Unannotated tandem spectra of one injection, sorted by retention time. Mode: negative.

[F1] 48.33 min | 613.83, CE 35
# mass/charge,abundance
324.31,477
489.15,569
523.84,564
545.77,343
547.07,243
567.22,170
568.02,730
569.77,313
577.49,187
586.95,237
591.74,272
595.25,999
596.06,206
597.29,139

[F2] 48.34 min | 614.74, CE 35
# mass/charge,abundance
483.82,599
508.32,330
517.28,500
530.93,280
539.73,410
547.26,515
570.97,190
579.09,237
587.08,501
596.86,999
597.56,688
600.74,713
611.17,189
614.97,717

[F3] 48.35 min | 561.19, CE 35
# mass/charge,abundance
403.01,203
417.24,414
478.87,333
485.78,177
486.86,178
497.58,356
515.33,960
516.88,873
521.54,249
528.94,999
531.19,530
532.77,630
543.09,781
552.70,259

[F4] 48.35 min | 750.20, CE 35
# mass/charge,abundance
389.06,125
394.13,188
557.23,263
574.94,328
650.09,512
682.25,65
703.82,398
705.21,89
714.10,211
714.96,220
717.89,293
727.21,999
731.98,990
740.74,265

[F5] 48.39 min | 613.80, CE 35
# mass/charge,abundance
330.27,331
403.04,242
467.96,275
538.20,325
542.35,358
545.42,274
567.96,175
569.48,609
570.63,334
571.79,274
587.23,165
593.25,198
595.30,999
604.39,234

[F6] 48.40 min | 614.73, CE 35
# mass/charge,abundance
465.86,157
466.84,150
509.34,255
536.95,145
546.70,180
550.90,327
553.96,139
557.77,407
567.78,295
568.68,568
570.80,999
595.32,277
596.97,526
605.42,221

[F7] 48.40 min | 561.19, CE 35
# mass/charge,abundance
445.58,264
465.35,209
469.08,221
486.91,243
487.72,397
499.00,207
513.26,240
514.99,999
517.21,150
525.05,226
531.15,215
542.49,358
543.44,951
552.98,227

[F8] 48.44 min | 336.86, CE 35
# mass/charge,abundance
113.94,30
146.88,197
190.90,999
207.25,23
236.64,47
248.03,35
277.17,59
290.53,90
291.25,161
292.95,765
309.20,63
318.27,23
319.09,236
321.10,31

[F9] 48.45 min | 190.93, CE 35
# mass/charge,abundance
146.86,999
173.18,28

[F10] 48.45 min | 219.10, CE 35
# mass/charge,abundance
175.06,32
201.04,999
203.11,34

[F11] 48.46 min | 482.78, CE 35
# mass/charge,abundance
214.06,240
336.72,232
348.81,255
371.12,328
379.64,184
420.09,204
421.52,276
436.98,835
444.10,254
452.78,177
464.13,999
465.06,231
466.12,290
473.42,368

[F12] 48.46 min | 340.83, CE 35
# mass/charge,abundance
244.85,36
254.84,155
279.16,92
281.32,65
284.05,62
295.02,506
297.03,999
303.03,37
305.16,74
313.26,95
319.95,80
322.64,508
323.29,395
325.36,111

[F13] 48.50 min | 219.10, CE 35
# mass/charge,abundance
175.09,34
201.06,999
201.81,30
203.13,23

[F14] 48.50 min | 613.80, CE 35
# mass/charge,abundance
330.05,153
386.41,236
470.75,224
500.03,552
567.44,999
569.14,332
569.79,165
574.84,297
576.13,617
583.15,114
590.29,131
595.07,544
595.89,122
596.68,218

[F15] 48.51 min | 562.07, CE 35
# mass/charge,abundance
202.01,107
388.43,119
461.05,588
499.39,155
515.64,999
516.45,97
518.12,250
526.27,266
527.37,113
530.56,247
539.38,504
543.30,107
544.02,624
552.46,508

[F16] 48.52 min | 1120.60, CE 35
# mass/charge,abundance
905.23,496
1040.10,729
1073.77,261
1120.48,999

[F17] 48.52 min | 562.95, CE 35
# mass/charge,abundance
465.13,207
467.18,250
489.24,134
495.42,577
500.80,631
501.44,374
517.09,255
518.35,311
518.95,323
530.33,860
534.80,236
543.40,196
544.87,999
553.47,394

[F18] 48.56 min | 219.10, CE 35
# mass/charge,abundance
175.12,21
201.06,999

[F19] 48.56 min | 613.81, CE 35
# mass/charge,abundance
268.99,409
301.19,303
547.49,999
555.19,653
567.52,583
568.19,354
569.27,320
572.27,338
578.31,347
587.21,357
595.38,562
596.21,499
604.23,300
605.27,638

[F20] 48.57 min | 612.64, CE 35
# mass/charge,abundance
255.06,184
484.82,188
525.12,231
539.23,446
542.27,225
548.41,260
566.08,755
566.96,195
569.08,231
582.93,248
590.22,216
594.71,814
598.46,999
603.30,521

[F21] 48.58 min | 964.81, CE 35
# mass/charge,abundance
720.98,103
856.79,421
918.00,595
922.03,167
936.75,613
945.12,999

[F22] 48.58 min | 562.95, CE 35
# mass/charge,abundance
300.03,106
357.74,80
414.44,156
461.32,118
504.87,167
517.06,102
518.76,444
524.47,113
531.82,175
532.82,84
539.81,128
541.08,325
544.65,999
545.63,126

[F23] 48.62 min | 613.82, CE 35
# mass/charge,abundance
412.96,143
485.24,168
522.50,186
539.13,555
546.04,291
550.21,656
567.15,231
567.85,682
576.26,744
587.79,194
595.21,999
596.07,178
605.35,224
613.82,224

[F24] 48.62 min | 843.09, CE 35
# mass/charge,abundance
748.71,579
767.42,297
789.65,215
794.79,702
796.93,138
799.49,189
813.53,493
820.11,999
824.95,582
825.74,570
833.84,128

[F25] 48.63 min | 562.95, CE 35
# mass/charge,abundance
417.27,81
448.80,80
464.77,90
490.40,80
495.18,72
517.19,78
517.98,73
525.51,173
527.05,80
543.19,226
544.62,999
545.41,187
553.88,241
555.21,89

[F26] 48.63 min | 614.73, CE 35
# mass/charge,abundance
478.61,161
495.19,270
506.40,470
510.90,327
526.74,317
568.08,606
569.19,582
570.18,163
579.01,178
583.53,187
586.83,483
591.30,613
595.91,999
596.68,493

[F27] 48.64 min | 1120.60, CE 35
# mass/charge,abundance
1102.21,999

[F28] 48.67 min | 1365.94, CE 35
# mass/charge,abundance
1180.79,241
1347.62,999

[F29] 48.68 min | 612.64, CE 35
# mass/charge,abundance
282.86,327
407.17,374
409.09,628
420.16,440
447.77,500
501.39,229
533.82,283
545.13,427
547.73,382
553.93,242
566.84,999
585.10,272
594.98,711
606.00,328

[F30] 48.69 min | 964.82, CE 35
# mass/charge,abundance
921.34,999
932.19,337
935.37,546
946.63,113

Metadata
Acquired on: LTQ-FT (Thermo Fisher Scientific)
Run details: a blank or control run
Project: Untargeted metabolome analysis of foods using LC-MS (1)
